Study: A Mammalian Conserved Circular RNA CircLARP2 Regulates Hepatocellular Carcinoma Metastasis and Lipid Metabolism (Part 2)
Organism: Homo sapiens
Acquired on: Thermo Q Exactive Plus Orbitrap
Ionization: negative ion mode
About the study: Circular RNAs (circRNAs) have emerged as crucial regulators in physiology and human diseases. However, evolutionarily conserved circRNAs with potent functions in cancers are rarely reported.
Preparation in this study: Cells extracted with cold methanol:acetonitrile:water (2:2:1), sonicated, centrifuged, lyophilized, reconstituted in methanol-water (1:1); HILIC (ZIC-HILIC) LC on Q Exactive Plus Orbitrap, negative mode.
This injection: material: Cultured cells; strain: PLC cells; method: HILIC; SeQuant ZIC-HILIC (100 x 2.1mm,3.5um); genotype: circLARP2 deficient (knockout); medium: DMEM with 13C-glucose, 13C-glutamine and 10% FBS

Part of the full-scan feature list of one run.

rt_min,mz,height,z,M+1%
6.89,457.226,4.5e5,1,34
6.89,440.223,2.4e5,-,-
6.89,598.853,1.7e5,-,-
6.89,398.886,9.2e5,-,-
6.89,394.890,8.3e5,1,10
6.89,330.899,7.2e5,-,-
6.89,393.278,5.6e5,1,22
6.89,326.903,5.5e5,1,10
6.89,386.862,3.9e5,-,-
6.89,180.899,1.8e5,-,-
6.89,320.871,1.8e5,-,-
6.90,258.916,3.6e5,-,-
6.90,148.919,3.2e5,-,-
6.90,129.936,2.6e5,-,-
6.90,173.926,1.8e5,-,-
6.90,530.865,1.7e5,-,-
6.90,182.900,1.6e5,-,-
6.90,381.174,2.5e5,-,-
6.90,462.878,2.5e5,-,-
6.90,449.306,1.7e5,-,-
6.91,136.894,2.1e5,-,-
6.93,890.568,1.8e5,-,-
6.93,864.560,1.5e5,-,-
6.93,274.885,3.2e5,-,-
6.93,262.911,3.2e5,-,-
6.93,199.931,2.8e5,-,-
6.93,270.862,2.7e5,-,-
6.93,410.860,2.6e5,-,-
6.93,307.264,2.2e5,-,-
6.93,742.831,1.8e5,-,-
6.95,460.853,1.7e5,-,-
6.97,168.921,1.5e5,-,-
6.99,674.843,2.6e5,-,-
6.99,260.916,8.0e5,-,-
7.00,464.878,8.9e5,-,-
7.00,532.866,6.5e5,1,14
7.00,600.854,6.2e5,-,-
7.00,466.873,3.4e5,-,-
7.00,602.849,2.5e5,-,-
7.00,120.066,1.9e5,-,-
7.01,148.061,6.1e5,-,-
7.02,404.309,2.0e5,-,-
7.02,489.216,1.8e5,-,-
7.02,146.923,7.6e5,-,-
7.02,194.924,6.4e5,-,-
7.02,473.221,5.8e5,1,31
7.03,148.061,6.0e5,-,-
7.03,403.306,7.2e5,-,-
7.03,393.278,6.5e5,1,20
7.03,231.931,3.8e5,-,-
7.03,440.223,2.1e5,-,-
7.04,534.861,2.7e5,-,-
7.05,397.894,1.6e5,-,-
7.07,307.264,4.4e5,1,25
7.07,188.903,3.4e5,-,-
7.07,437.342,2.5e5,-,-
7.07,309.271,2.2e5,-,-
7.07,596.393,1.9e5,-,-
7.07,478.847,2.2e5,-,-
7.08,102.957,7.6e5,-,-
7.08,342.872,3.8e5,1,12
7.08,313.909,2.8e5,-,-
7.08,296.890,2.1e5,-,-
7.08,550.824,1.7e5,-,-
7.08,546.835,1.6e5,-,-
7.10,482.837,2.8e5,-,-
7.10,400.884,1.5e5,-,-
7.11,887.556,2.1e5,-,-
7.14,285.877,4.1e5,-,-
7.14,181.976,1.7e5,-,-
7.14,102.957,6.4e5,-,-
7.16,443.247,4.8e5,1,35
7.16,395.259,1.9e5,-,-
7.17,915.600,1.9e5,-,-
7.18,118.927,2.4e5,-,-
7.21,102.957,6.7e5,-,-
7.21,392.865,2.8e5,1,18
7.21,539.870,1.6e5,1,32
7.23,170.944,3.6e5,-,-
7.24,488.840,1.6e5,-,-
7.25,198.864,1.7e5,-,-
7.26,646.857,5.1e5,1,12
7.26,376.903,2.7e5,-,-
7.26,388.858,2.6e5,-,-
7.26,294.950,2.5e5,-,-
7.26,850.819,2.0e5,-,-
7.26,454.927,1.7e5,-,-
7.26,190.900,1.5e5,-,-
7.27,226.962,8.8e5,-,-
7.27,596.828,2.0e5,-,-
7.28,362.938,4.6e5,-,-
7.28,324.877,2.5e5,-,-
7.28,361.302,2.2e5,1,24
7.28,670.837,2.1e5,-,-
7.29,521.913,3.8e5,-,-
7.29,359.295,2.7e5,-,-
7.29,282.883,2.0e5,-,-
7.29,403.895,1.8e5,-,-
7.29,537.900,1.6e5,-,-
7.31,215.921,2.9e5,-,-
